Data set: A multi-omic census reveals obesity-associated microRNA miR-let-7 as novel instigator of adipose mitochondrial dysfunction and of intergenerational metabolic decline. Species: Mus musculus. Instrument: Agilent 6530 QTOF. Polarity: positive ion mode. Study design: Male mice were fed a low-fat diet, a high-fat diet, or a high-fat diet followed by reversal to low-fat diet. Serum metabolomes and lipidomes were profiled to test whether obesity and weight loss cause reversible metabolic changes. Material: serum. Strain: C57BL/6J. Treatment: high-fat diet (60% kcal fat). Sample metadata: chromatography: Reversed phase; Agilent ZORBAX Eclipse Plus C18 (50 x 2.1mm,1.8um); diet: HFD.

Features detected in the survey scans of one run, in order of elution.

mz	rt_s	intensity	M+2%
172.957	88	2.3e3	-
186.075	88	1.2e3	-
110.012	88	1.0e3	-
155.039	88	9.0e2	-
193.066	88	2.1e3	-
291.123	88	1.8e3	-
202.033	88	1.2e3	-
657.123	88	4.3e3	-
679.104	88	2.0e3	-
174.034	88	1.6e3	-
689.061	88	1.4e3	-
659.116	88	1.3e3	-
420.195	89	1.0e3	-
733.115	89	8.7e2	-
662.086	89	7.0e2	-
275.568	89	3.2e3	-
319.065	89	2.7e3	-
296.107	89	2.5e3	-
298.572	89	2.4e3	-
177.033	89	2.1e3	-
409.087	89	2.0e3	-
179.047	89	1.6e3	-
625.140	89	1.4e3	-
139.050	89	1.4e3	-
334.544	89	1.4e3	-
102.052	89	1.1e3	-
309.580	89	9.1e2	-
97.969	89	9.1e2	-
829.141	89	7.1e2	-
539.127	89	6.9e2	-
355.075	89	2.9e3	-
242.116	89	2.5e3	-
381.089	89	1.2e3	-
658.127	89	1.1e3	-
632.132	89	9.6e2	-
242.564	89	9.5e2	-
197.055	89	9.3e2	-
269.570	89	8.6e2	-
319.562	89	8.2e2	-
666.075	90	1.4e3	-
669.078	90	1.2e3	-
625.634	90	9.4e2	-
278.152	90	6.8e2	-
339.154	90	2.7e3	-
233.114	90	2.3e3	-
216.023	90	9.6e2	-
639.124	90	9.1e2	-
326.058	90	3.4e3	-
230.986	90	1.0e3	-
659.106	90	8.8e2	-
735.086	90	7.7e2	-
733.105	90	6.9e2	-
306.155	91	2.9e3	-
110.035	91	2.5e3	-
199.070	91	2.0e3	-
426.078	91	1.7e3	-
348.992	91	1.4e3	-
427.092	91	9.3e2	-
224.997	91	7.7e2	-
220.065	91	6.8e2	-
477.098	91	6.8e2	-
229.976	91	3.5e3	-
281.075	91	2.0e3	-
190.081	91	1.4e3	-
631.122	91	1.3e3	-
343.050	91	1.0e3	-
230.156	91	9.7e2	-
297.040	91	8.7e2	-
149.027	91	8.1e2	-
375.998	91	8.1e2	-
301.062	91	7.3e2	-
169.539	91	7.1e2	-
174.020	91	2.7e3	-
260.974	91	2.5e3	-
303.056	91	2.2e3	-
313.011	91	1.9e3	-
283.090	91	1.9e3	-
271.001	91	1.7e3	-
91.018	91	1.4e3	-
224.128	91	1.1e3	-
325.037	91	1.0e3	-
463.115	91	9.5e2	-
442.056	91	8.0e2	-
125.529	91	7.3e2	-
295.055	92	8.2e2	-
190.029	92	8.2e2	-
240.097	92	2.8e3	-
147.109	92	2.2e3	-
169.046	92	1.9e3	-
197.004	92	9.1e2	-
354.075	92	9.0e2	-
424.101	92	8.4e2	-
139.003	92	7.9e2	-
210.064	92	7.8e2	-
120.065	92	1.0e3	-
178.122	92	9.1e2	-
155.972	92	7.4e2	-
184.059	93	3.3e3	-
113.021	93	1.4e3	-
192.067	93	9.5e2	-
167.015	93	9.2e2	-
161.004	93	8.0e2	-
295.063	93	7.2e2	-
162.076	93	2.9e3	-
315.128	93	8.7e2	-
110.009	93	8.6e2	-
219.023	93	1.1e3	-
198.099	93	9.0e2	-
383.117	93	8.7e2	-
213.124	93	8.3e2	-
206.045	94	1.9e3	-
123.062	94	1.0e3	-
204.058	94	8.0e2	-
174.033	94	2.2e3	-
265.023	94	1.3e3	-
224.125	94	1.2e3	-
113.962	94	1.1e3	-
227.005	94	7.9e2	-
148.002	94	7.8e2	-
84.959	94	7.0e2	-
241.155	94	2.7e3	-
98.984	94	1.5e3	-
185.039	94	1.0e3	-
167.011	94	9.1e2	-
176.030	94	7.8e2	-
170.025	94	7.5e2	-
102.126	94	7.4e2	-
775.211	95	3.3e3	22
136.048	95	1.9e3	-
174.956	95	1.3e3	-
151.041	95	9.2e2	-
107.090	95	6.9e2	-
797.192	95	1.1e3	-
262.128	95	6.8e2	-
419.312	95	7.3e2	-
402.128	96	1.4e3	-
202.027	96	1.2e3	-
380.108	96	9.5e2	-
150.979	96	7.6e2	-
331.167	96	3.6e3	-
208.154	96	3.2e3	-
306.154	96	1.9e3	-
243.082	96	1.2e3	-
359.064	96	1.2e3	-
348.075	96	6.9e2	-
283.033	96	2.2e3	-
133.053	96	2.0e3	-
325.019	96	1.9e3	-
511.128	96	1.8e3	-
533.109	96	1.4e3	-
661.326	96	1.4e3	-
198.095	96	1.2e3	-
359.071	96	1.0e3	-
387.010	96	1.0e3	-
449.092	96	9.3e2	-
96.007	96	8.5e2	-
543.065	96	7.2e2	-
128.069	96	7.0e2	-
345.001	97	1.7e3	-
162.528	97	1.6e3	-
334.974	97	1.5e3	-
289.042	97	1.3e3	-
513.102	97	1.3e3	-
116.105	97	7.8e2	-
97.028	97	7.7e2	-
204.055	97	7.1e2	-
188.035	97	1.1e3	-
85.029	97	1.1e3	-
178.121	97	9.6e2	-
340.023	97	7.1e2	-
105.055	97	2.3e3	-
366.117	97	1.4e3	-
156.068	97	1.3e3	-
280.995	97	7.9e2	-
154.973	97	7.4e2	-
127.039	98	1.5e3	-
200.002	98	8.6e2	-
441.297	98	7.6e2	-
326.124	98	1.4e3	-
103.039	98	1.3e3	-
314.132	98	1.9e3	-
260.077	98	1.1e3	-
194.115	98	9.5e2	-
123.057	98	9.0e2	-
174.957	98	8.8e2	-
133.926	98	8.3e2	-
160.127	99	9.2e2	-
151.036	99	8.8e2	-
142.951	99	7.9e2	-
238.094	99	1.7e3	-
378.141	99	9.3e2	-
124.087	99	8.0e2	-
304.138	99	2.1e3	-
924.017	99	1.1e3	-
292.119	100	1.3e3	-
456.233	100	9.8e2	-
195.998	100	7.6e2	-
322.128	100	1.5e3	-
202.031	100	1.1e3	-
265.022	100	9.7e2	-
